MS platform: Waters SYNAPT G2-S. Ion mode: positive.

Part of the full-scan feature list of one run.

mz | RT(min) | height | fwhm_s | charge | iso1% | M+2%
179.119 | 12.02 | 2.6e2 | 154 | - | - | -
231.146 | 12.02 | 2.5e2 | 67 | - | - | -
189.052 | 12.02 | 2.4e2 | 83 | - | - | -
331.223 | 12.02 | 2.3e2 | 47 | - | - | -
249.110 | 12.02 | 2.1e2 | 47 | - | - | -
315.180 | 12.07 | 4.8e2 | 31 | - | - | -
329.230 | 12.07 | 3.0e2 | 75 | - | - | -
175.098 | 12.07 | 2.1e2 | 40 | - | - | -
150.977 | 12.07 | 2.1e2 | 94 | - | - | -
325.200 | 12.07 | 2.0e2 | 31 | - | - | -
311.929 | 12.07 | 1.9e2 | 39 | - | - | -
399.309 | 12.07 | 1.8e2 | 44 | - | - | -
412.854 | 12.07 | 1.6e2 | 75 | - | - | -
262.113 | 12.15 | 3.5e2 | 151 | - | - | -
176.118 | 12.15 | 3.1e2 | 78 | - | - | -
257.098 | 12.15 | 2.5e2 | 49 | - | - | -
241.107 | 12.15 | 1.8e2 | 51 | - | - | -
301.900 | 12.15 | 1.1e2 | 28 | - | - | -
109.077 | 12.21 | 5.5e2 | 94 | - | - | -
279.194 | 12.21 | 4.6e2 | 102 | - | - | -
221.162 | 12.21 | 3.7e2 | 28 | - | - | -
265.140 | 12.21 | 3.0e2 | 39 | - | - | -
226.160 | 12.21 | 2.9e2 | 47 | - | - | -
199.095 | 12.21 | 2.4e2 | 39 | - | - | -
349.181 | 12.21 | 2.2e2 | 51 | - | - | -
203.130 | 12.21 | 2.1e2 | 32 | - | - | -
139.087 | 12.29 | 3.8e2 | 111 | - | - | -
120.081 | 12.29 | 2.1e2 | 197 | - | - | -
263.198 | 12.29 | 1.4e2 | 24 | - | - | -
467.203 | 12.34 | 1.4e3 | 20 | 1 | 23 | -
421.233 | 12.34 | 4.0e2 | 75 | - | - | -
274.174 | 12.34 | 3.7e2 | 39 | - | - | -
287.146 | 12.34 | 2.7e2 | 119 | - | - | -
253.141 | 12.34 | 2.4e2 | 59 | - | - | -
100.076 | 12.34 | 2.0e2 | 28 | - | - | -
166.134 | 12.34 | 1.9e2 | 83 | - | - | -
174.091 | 12.34 | 1.2e2 | 36 | - | - | -
684.201 | 12.42 | 3.0e3 | 20 | 1 | 61 | 37
399.178 | 12.42 | 2.4e3 | 20 | 1 | 15 | -
317.136 | 12.42 | 4.5e2 | 123 | - | - | -
415.152 | 12.42 | 4.5e2 | 20 | - | - | -
343.174 | 12.42 | 3.2e2 | 55 | - | - | -
130.160 | 12.42 | 2.8e2 | 44 | - | - | -
235.166 | 12.42 | 2.3e2 | 36 | - | - | -
178.132 | 12.42 | 2.3e2 | 75 | - | - | -
307.152 | 12.42 | 2.1e2 | 39 | - | - | -
327.248 | 12.42 | 1.9e2 | 55 | - | - | -
106.066 | 12.42 | 1.8e2 | 78 | - | - | -
341.194 | 12.42 | 1.5e2 | 39 | - | - | -
237.112 | 12.42 | 1.5e2 | 44 | - | - | -
111.092 | 12.48 | 6.1e2 | 241 | - | - | -
553.383 | 12.48 | 3.6e2 | 43 | - | - | -
705.136 | 12.48 | 3.0e2 | 16 | - | - | -
148.113 | 12.48 | 3.0e2 | 60 | - | - | -
224.031 | 12.48 | 2.7e2 | 44 | - | - | -
195.123 | 12.48 | 2.6e2 | 36 | - | - | -
706.132 | 12.48 | 2.4e2 | 28 | - | - | -
175.123 | 12.48 | 2.3e2 | 40 | - | - | -
124.076 | 12.48 | 2.1e2 | 107 | - | - | -
698.479 | 12.48 | 2.1e2 | 15 | - | - | -
429.315 | 12.48 | 2.1e2 | 80 | - | - | -
299.111 | 12.48 | 2.1e2 | 91 | - | - | -
259.913 | 12.48 | 2.0e2 | 55 | - | - | -
217.131 | 12.48 | 1.6e2 | 28 | - | - | -
439.149 | 12.54 | 4.6e2 | 20 | - | - | -
258.139 | 12.54 | 3.1e2 | 47 | - | - | -
338.109 | 12.54 | 2.6e2 | 130 | - | - | -
369.887 | 12.54 | 2.1e2 | 28 | - | - | -
250.176 | 12.54 | 2.0e2 | 44 | - | - | -
361.245 | 12.54 | 2.0e2 | 51 | - | - | -
150.092 | 12.61 | 2.9e2 | 63 | - | - | -
277.177 | 12.61 | 2.6e2 | 78 | - | - | -
259.095 | 12.61 | 2.4e2 | 34 | - | - | -
136.077 | 12.61 | 2.2e2 | 86 | - | - | -
277.141 | 12.61 | 2.0e2 | 40 | - | - | -
175.034 | 12.61 | 2.0e2 | 70 | - | - | -
272.152 | 12.61 | 1.8e2 | 21 | - | - | -
204.124 | 12.61 | 1.4e2 | 39 | - | - | -
371.163 | 12.67 | 2.4e3 | 36 | 1 | 10 | -
150.129 | 12.67 | 6.4e2 | 55 | - | - | -
372.165 | 12.67 | 6.1e2 | 31 | - | - | -
301.163 | 12.67 | 5.9e2 | 52 | - | - | -
289.154 | 12.67 | 5.9e2 | 55 | - | - | -
114.092 | 12.67 | 4.9e2 | 21 | - | - | -
332.332 | 12.67 | 4.2e2 | 63 | - | - | -
387.136 | 12.67 | 3.2e2 | 47 | - | - | -
190.135 | 12.67 | 2.3e2 | 47 | - | - | -
342.273 | 12.67 | 2.1e2 | 20 | - | - | -
201.140 | 12.67 | 1.6e2 | 20 | - | - | -
663.454 | 12.75 | 1.1e3 | 13 | - | - | -
285.131 | 12.75 | 5.3e2 | 72 | - | - | -
164.119 | 12.75 | 4.8e2 | 114 | - | - | -
177.114 | 12.75 | 4.1e2 | 64 | - | - | -
151.124 | 12.75 | 3.4e2 | 59 | - | - | -
181.096 | 12.75 | 3.2e2 | 78 | - | - | -
241.179 | 12.75 | 3.1e2 | 52 | - | - | -
302.143 | 12.75 | 2.9e2 | 24 | - | - | -
295.151 | 12.75 | 2.9e2 | 86 | - | - | -
429.121 | 12.75 | 2.7e2 | 23 | - | - | -
200.238 | 12.75 | 2.3e2 | 32 | - | - | -
164.082 | 12.75 | 2.0e2 | 31 | - | - | -
310.836 | 12.75 | 2.0e2 | 47 | - | - | -
291.229 | 12.75 | 1.7e2 | 39 | - | - | -
126.067 | 12.75 | 1.7e2 | 47 | - | - | -
299.107 | 12.75 | 1.5e2 | 44 | - | - | -
277.104 | 12.80 | 2.2e2 | 55 | - | - | -
151.100 | 12.80 | 2.0e2 | 23 | - | - | -
156.080 | 12.80 | 1.9e2 | 31 | - | - | -
341.266 | 12.88 | 1.3e3 | 24 | - | - | -
339.158 | 12.88 | 1.2e3 | 28 | - | - | -
421.227 | 12.88 | 7.1e2 | 32 | - | - | -
162.103 | 12.88 | 5.3e2 | 115 | - | - | -
354.284 | 12.88 | 5.0e2 | 47 | - | - | -
207.099 | 12.88 | 3.2e2 | 28 | - | - | -
335.220 | 12.88 | 2.5e2 | 47 | - | - | -
331.225 | 12.88 | 2.5e2 | 23 | - | - | -
194.130 | 12.88 | 2.0e2 | 31 | - | - | -
206.191 | 12.88 | 1.5e2 | 102 | - | - | -
443.206 | 12.94 | 2.3e3 | 20 | - | - | -
258.279 | 12.94 | 3.1e2 | 39 | - | - | -
180.101 | 12.94 | 3.0e2 | 64 | - | - | -
184.981 | 12.94 | 1.3e2 | 16 | - | - | -
331.212 | 13.00 | 4.9e2 | 20 | - | - | -
250.179 | 13.00 | 4.2e2 | 32 | - | - | -
118.066 | 13.00 | 3.7e2 | 80 | - | - | -
153.114 | 13.00 | 3.7e2 | 68 | - | - | -
289.126 | 13.00 | 2.1e2 | 63 | - | - | -
262.179 | 13.00 | 2.0e2 | 24 | - | - | -
457.271 | 13.00 | 1.4e2 | 24 | - | - | -
610.179 | 13.07 | 3.9e2 | 44 | - | - | -
220.110 | 13.07 | 3.9e2 | 15 | - | - | -
149.108 | 13.07 | 3.8e2 | 39 | - | - | -
181.134 | 13.07 | 2.4e2 | 47 | - | - | -
359.203 | 13.07 | 2.4e2 | 47 | - | - | -
138.103 | 13.13 | 8.6e2 | 103 | - | - | -
139.123 | 13.13 | 3.3e2 | 20 | - | - | -
307.152 | 13.13 | 2.1e2 | 28 | - | - | -
385.292 | 13.21 | 2.1e3 | 21 | - | - | -
107.967 | 13.21 | 1.5e3 | 72 | - | - | -
128.144 | 13.21 | 1.1e3 | 20 | - | - | -
102.128 | 13.21 | 9.7e2 | 16 | - | - | -
218.921 | 13.21 | 9.6e2 | 23 | - | - | -
317.120 | 13.21 | 7.2e2 | 20 | - | - | -
123.941 | 13.21 | 5.9e2 | 83 | - | - | -
146.981 | 13.21 | 5.1e2 | 41 | - | - | -
274.170 | 13.21 | 4.7e2 | 49 | - | - | -
285.204 | 13.21 | 4.7e2 | 16 | - | - | -
259.115 | 13.21 | 4.3e2 | 28 | - | - | -
282.221 | 13.21 | 4.0e2 | 56 | - | - | -
302.079 | 13.21 | 3.1e2 | 31 | - | - | -
188.119 | 13.21 | 3.0e2 | 78 | - | - | -
283.225 | 13.21 | 2.8e2 | 51 | - | - | -
352.897 | 13.27 | 3.0e3 | 13 | - | - | -
125.083 | 13.27 | 2.9e3 | 253 | - | - | -
420.884 | 13.27 | 2.5e3 | 13 | - | - | -
232.896 | 13.27 | 2.1e3 | 13 | - | - | -
103.956 | 13.27 | 2.0e3 | 48 | - | - | -
110.072 | 13.27 | 1.4e3 | 20 | - | - | -
447.901 | 13.27 | 1.3e3 | 13 | - | - | -
144.983 | 13.27 | 1.2e3 | 48 | - | - | -
105.954 | 13.27 | 1.0e3 | 31 | - | - | -
178.123 | 13.27 | 8.1e2 | 23 | - | - | -
422.882 | 13.27 | 6.7e2 | 16 | - | - | -
311.929 | 13.27 | 5.4e2 | 13 | - | - | -
273.132 | 13.27 | 3.9e2 | 24 | - | - | -
313.161 | 13.27 | 3.0e2 | 41 | - | - | -
152.083 | 13.27 | 2.7e2 | 16 | - | - | -
194.118 | 13.35 | 3.0e3 | 15 | 1 | 12 | -
663.334 | 13.35 | 2.9e3 | 20 | - | - | -
231.123 | 13.35 | 1.8e3 | 20 | - | - | -
134.070 | 13.35 | 4.5e2 | 20 | - | - | -
149.083 | 13.35 | 4.4e2 | 39 | - | - | -
290.074 | 13.35 | 3.8e2 | 23 | - | - | -
280.096 | 13.35 | 2.8e2 | 33 | - | - | -
108.962 | 13.46 | 2.5e3 | 16 | - | - | -
109.970 | 13.46 | 1.4e3 | 16 | - | - | -
137.965 | 13.46 | 1.4e3 | 16 | - | - | -
133.064 | 13.46 | 1.2e3 | 23 | - | - | -
122.964 | 13.54 | 8.9e2 | 20 | - | - | -
114.964 | 13.54 | 6.9e2 | 32 | - | - | -
184.886 | 13.54 | 5.9e2 | 28 | - | - | -
112.979 | 13.54 | 3.3e2 | 21 | - | - | -
116.976 | 13.60 | 1.2e3 | 55 | - | - | -
230.890 | 13.60 | 1.0e3 | 31 | - | - | -
111.969 | 13.60 | 9.9e2 | 24 | - | - | -
201.957 | 13.60 | 5.9e2 | 67 | - | - | -
138.961 | 13.60 | 5.7e2 | 28 | - | - | -
179.992 | 13.60 | 3.5e2 | 32 | - | - | -
115.979 | 13.60 | 3.4e2 | 44 | - | - | -
104.009 | 13.60 | 2.9e2 | 31 | - | - | -
258.888 | 13.68 | 3.9e2 | 36 | - | - | -
173.931 | 13.68 | 3.5e2 | 44 | - | - | -
106.993 | 13.68 | 3.4e2 | 24 | - | - | -
126.972 | 13.73 | 2.8e3 | 39 | - | - | -
191.941 | 13.73 | 2.3e3 | 51 | - | - | -
142.967 | 13.73 | 1.8e3 | 39 | - | - | -
172.977 | 13.73 | 1.2e3 | 32 | - | - | -
181.933 | 13.73 | 1.2e3 | 65 | - | - | -
131.951 | 13.73 | 1.0e3 | 36 | - | - | -
102.014 | 13.73 | 8.9e2 | 49 | - | - | -
